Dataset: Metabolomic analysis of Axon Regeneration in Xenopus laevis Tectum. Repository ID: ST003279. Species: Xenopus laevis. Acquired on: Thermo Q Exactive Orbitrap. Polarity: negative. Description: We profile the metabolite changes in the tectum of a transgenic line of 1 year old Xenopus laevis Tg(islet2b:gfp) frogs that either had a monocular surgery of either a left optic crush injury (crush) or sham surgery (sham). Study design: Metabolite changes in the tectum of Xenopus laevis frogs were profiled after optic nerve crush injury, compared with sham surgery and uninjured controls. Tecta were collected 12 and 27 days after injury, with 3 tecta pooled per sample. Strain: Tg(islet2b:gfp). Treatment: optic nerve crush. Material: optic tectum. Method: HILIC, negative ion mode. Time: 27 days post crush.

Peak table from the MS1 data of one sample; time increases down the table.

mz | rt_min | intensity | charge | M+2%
161.875 | 1.55 | 1.0e4 | - | -
186.103 | 1.55 | 1.0e4 | - | -
249.099 | 1.55 | 1.0e4 | - | -
235.926 | 1.55 | 9.9e3 | - | -
189.931 | 1.55 | 9.6e3 | - | -
220.834 | 1.55 | 9.5e3 | - | -
196.947 | 1.55 | 9.4e3 | - | -
159.886 | 1.55 | 9.1e3 | - | -
231.943 | 1.55 | 8.4e3 | - | -
195.806 | 1.55 | 8.4e3 | - | -
186.864 | 1.55 | 8.0e3 | - | -
263.115 | 1.55 | 7.9e3 | - | -
226.909 | 1.55 | 7.8e3 | - | -
116.927 | 1.55 | 7.6e3 | - | -
307.961 | 1.55 | 7.6e3 | - | -
158.846 | 1.55 | 7.1e3 | - | -
105.959 | 1.55 | 6.9e3 | - | -
178.815 | 1.55 | 6.9e3 | - | -
239.760 | 1.55 | 6.6e3 | - | -
144.923 | 1.55 | 6.3e3 | - | -
145.949 | 1.55 | 6.3e3 | - | -
236.081 | 1.55 | 6.2e3 | - | -
194.855 | 1.55 | 6.2e3 | - | -
223.912 | 1.55 | 5.7e3 | - | -
206.921 | 1.55 | 5.7e3 | - | -
298.943 | 1.55 | 5.6e3 | - | -
232.858 | 1.55 | 5.5e3 | - | -
234.761 | 1.55 | 5.1e3 | - | -
121.943 | 1.55 | 5.1e3 | - | -
232.764 | 1.55 | 5.0e3 | - | -
177.844 | 1.55 | 4.6e3 | - | -
234.856 | 1.55 | 4.5e3 | - | -
215.868 | 1.55 | 4.4e3 | - | -
252.916 | 1.55 | 4.3e3 | - | -
265.877 | 1.55 | 4.1e3 | - | -
182.896 | 1.55 | 4.0e3 | - | -
130.957 | 1.55 | 4.0e3 | - | -
160.022 | 1.55 | 4.0e3 | - | -
243.755 | 1.55 | 4.0e3 | - | -
179.841 | 1.55 | 3.9e3 | - | -
256.822 | 1.55 | 3.9e3 | - | -
161.884 | 1.55 | 3.8e3 | - | -
217.865 | 1.55 | 3.6e3 | - | -
152.925 | 1.55 | 3.5e3 | - | -
228.994 | 1.55 | 3.5e3 | - | -
178.833 | 1.55 | 3.5e3 | - | -
225.897 | 1.55 | 3.4e3 | - | -
108.934 | 1.55 | 3.1e3 | - | -
100.904 | 1.55 | 3.1e3 | - | -
104.953 | 1.55 | 3.1e3 | - | -
789.468 | 1.55 | 3.0e3 | - | -
253.843 | 1.55 | 3.0e3 | - | -
282.841 | 1.55 | 2.8e3 | - | -
281.126 | 1.55 | 2.8e3 | - | -
261.813 | 1.55 | 2.7e3 | - | -
177.012 | 1.55 | 2.7e3 | - | -
183.036 | 1.55 | 2.7e3 | - | -
267.953 | 1.55 | 2.4e3 | - | -
126.880 | 1.55 | 2.4e3 | - | -
284.838 | 1.55 | 2.3e3 | - | -
208.837 | 1.55 | 2.2e3 | - | -
218.875 | 1.55 | 2.1e3 | - | -
199.798 | 1.55 | 2.1e3 | - | -
254.906 | 1.55 | 1.7e3 | - | -
182.988 | 1.55 | 1.7e3 | - | -
145.941 | 1.55 | 1.6e3 | - | -
173.925 | 1.55 | 1.6e3 | - | -
133.991 | 1.55 | 1.5e3 | - | -
219.845 | 1.55 | 1.5e3 | - | -
231.810 | 1.55 | 1.5e3 | - | -
269.907 | 1.55 | 1.5e3 | - | -
145.861 | 1.55 | 1.4e3 | - | -
195.894 | 1.56 | 1.6e3 | - | -
179.863 | 1.58 | 2.4e3 | - | -
185.865 | 1.62 | 1.5e4 | - | -
137.008 | 1.65 | 2.7e4 | - | -
178.977 | 1.65 | 2.3e4 | - | -
180.972 | 1.65 | 2.0e4 | - | -
190.928 | 1.65 | 1.9e4 | - | -
138.005 | 1.65 | 4.4e3 | - | -
212.979 | 1.67 | 3.5e4 | - | -
105.959 | 1.67 | 4.3e3 | - | -
160.867 | 1.69 | 1.8e3 | - | -
594.322 | 1.74 | 1.5e3 | - | -
212.979 | 1.76 | 3.3e4 | - | -
196.811 | 1.76 | 2.9e4 | - | -
209.833 | 1.76 | 2.3e4 | - | -
180.972 | 1.76 | 2.2e4 | - | -
210.061 | 1.76 | 2.0e4 | - | -
128.958 | 1.76 | 1.9e4 | - | -
114.016 | 1.76 | 1.6e4 | - | -
259.816 | 1.76 | 1.4e4 | - | -
119.946 | 1.76 | 1.3e4 | - | -
207.918 | 1.76 | 1.2e4 | - | -
180.899 | 1.76 | 1.1e4 | - | -
188.861 | 1.76 | 1.1e4 | - | -
135.004 | 1.76 | 1.0e4 | - | -
307.961 | 1.76 | 9.6e3 | - | -
219.097 | 1.76 | 9.3e3 | - | -
240.902 | 1.76 | 8.5e3 | - | -
195.806 | 1.76 | 7.4e3 | - | -
124.983 | 1.76 | 6.8e3 | - | -
161.875 | 1.76 | 6.7e3 | - | -
102.956 | 1.76 | 6.7e3 | - | -
186.864 | 1.76 | 6.4e3 | - | -
162.939 | 1.76 | 6.0e3 | - | -
236.081 | 1.76 | 5.2e3 | - | -
138.005 | 1.76 | 4.8e3 | - | -
391.189 | 1.76 | 3.2e3 | - | -
789.492 | 1.76 | 2.1e3 | - | -
91.876 | 1.76 | 1.9e3 | - | -
238.858 | 1.76 | 1.6e3 | - | -
265.148 | 1.76 | 1.5e3 | - | -
197.779 | 1.76 | 1.5e3 | - | -
87.722 | 1.77 | 2.6e3 | - | -
352.073 | 1.79 | 6.9e3 | - | -
167.836 | 1.84 | 1.1e4 | - | -
139.001 | 1.86 | 2.7e4 | - | -
169.833 | 1.86 | 1.1e4 | - | -
186.897 | 1.86 | 6.9e3 | - | -
171.830 | 1.86 | 2.8e3 | - | -
506.708 | 1.86 | 2.6e3 | - | -
87.716 | 1.86 | 2.3e3 | - | -
173.828 | 1.86 | 2.3e3 | - | -
248.802 | 1.86 | 2.2e3 | - | -
247.891 | 1.86 | 1.5e3 | - | -
146.891 | 1.88 | 2.6e3 | - | -
310.734 | 1.88 | 1.8e3 | - | -
107.993 | 1.90 | 3.8e4 | - | -
177.865 | 1.90 | 1.3e4 | - | -
179.862 | 1.90 | 7.2e3 | - | -
171.831 | 1.90 | 4.7e3 | - | -
80.973 | 1.90 | 3.5e3 | - | -
137.008 | 1.91 | 4.0e4 | - | -
129.975 | 1.91 | 3.0e4 | - | -
159.869 | 1.91 | 1.2e4 | - | -
196.947 | 1.91 | 1.0e4 | - | -
325.185 | 1.91 | 7.3e3 | - | -
332.922 | 1.91 | 6.8e3 | - | -
166.832 | 1.91 | 6.3e3 | - | -
126.880 | 1.91 | 5.7e3 | - | -
215.868 | 1.91 | 4.4e3 | - | -
452.923 | 1.91 | 4.3e3 | - | -
188.933 | 1.91 | 4.0e3 | - | -
170.943 | 1.91 | 3.8e3 | - | -
234.761 | 1.91 | 3.5e3 | - | -
145.941 | 1.91 | 3.5e3 | - | -
339.200 | 1.91 | 3.3e3 | - | -
265.951 | 1.91 | 2.8e3 | - | -
117.018 | 1.91 | 2.7e3 | - | -
504.711 | 1.91 | 2.7e3 | - | -
275.906 | 1.91 | 2.2e3 | - | -
333.938 | 1.91 | 1.7e3 | - | -
240.855 | 1.91 | 1.7e3 | - | -
165.843 | 1.91 | 1.5e3 | - | -
180.972 | 1.93 | 3.8e4 | - | -
157.872 | 1.93 | 3.6e4 | - | -
178.977 | 1.93 | 3.4e4 | - | -
421.227 | 1.93 | 3.3e4 | 1 | -
128.959 | 1.93 | 3.2e4 | - | -
146.965 | 1.93 | 3.1e4 | - | -
185.865 | 1.93 | 3.0e4 | - | -
180.899 | 1.93 | 2.6e4 | - | -
248.961 | 1.93 | 2.5e4 | - | -
209.833 | 1.93 | 2.5e4 | - | -
259.816 | 1.93 | 2.0e4 | - | -
148.006 | 1.93 | 2.0e4 | - | -
157.870 | 1.93 | 2.0e4 | - | -
158.846 | 1.93 | 1.8e4 | - | -
170.870 | 1.93 | 1.8e4 | - | -
159.878 | 1.93 | 1.6e4 | - | -
119.946 | 1.93 | 1.5e4 | - | -
214.135 | 1.93 | 1.5e4 | 1 | -
197.889 | 1.93 | 1.5e4 | - | -
231.932 | 1.93 | 1.4e4 | - | -
123.901 | 1.93 | 1.4e4 | - | -
114.016 | 1.93 | 1.3e4 | - | -
207.918 | 1.93 | 1.3e4 | - | -
135.970 | 1.93 | 1.2e4 | - | -
141.867 | 1.93 | 1.2e4 | - | -
189.931 | 1.93 | 1.2e4 | - | -
146.938 | 1.93 | 1.1e4 | - | -
235.926 | 1.93 | 1.1e4 | - | -
316.948 | 1.93 | 1.0e4 | - | -
172.867 | 1.93 | 1.0e4 | - | -
161.875 | 1.93 | 8.8e3 | - | -
105.959 | 1.93 | 8.7e3 | - | -
264.935 | 1.93 | 8.3e3 | - | -
249.099 | 1.93 | 8.3e3 | - | -
143.864 | 1.93 | 7.1e3 | - | -
173.084 | 1.93 | 6.5e3 | - | -
182.896 | 1.93 | 6.4e3 | - | -
384.936 | 1.93 | 6.3e3 | - | -
258.916 | 1.93 | 6.3e3 | - | -
197.963 | 1.93 | 6.1e3 | - | -
179.902 | 1.93 | 6.1e3 | - | -
116.927 | 1.93 | 5.8e3 | - | -
192.928 | 1.93 | 5.8e3 | - | -
298.943 | 1.93 | 5.7e3 | - | -
443.679 | 1.93 | 5.5e3 | - | -
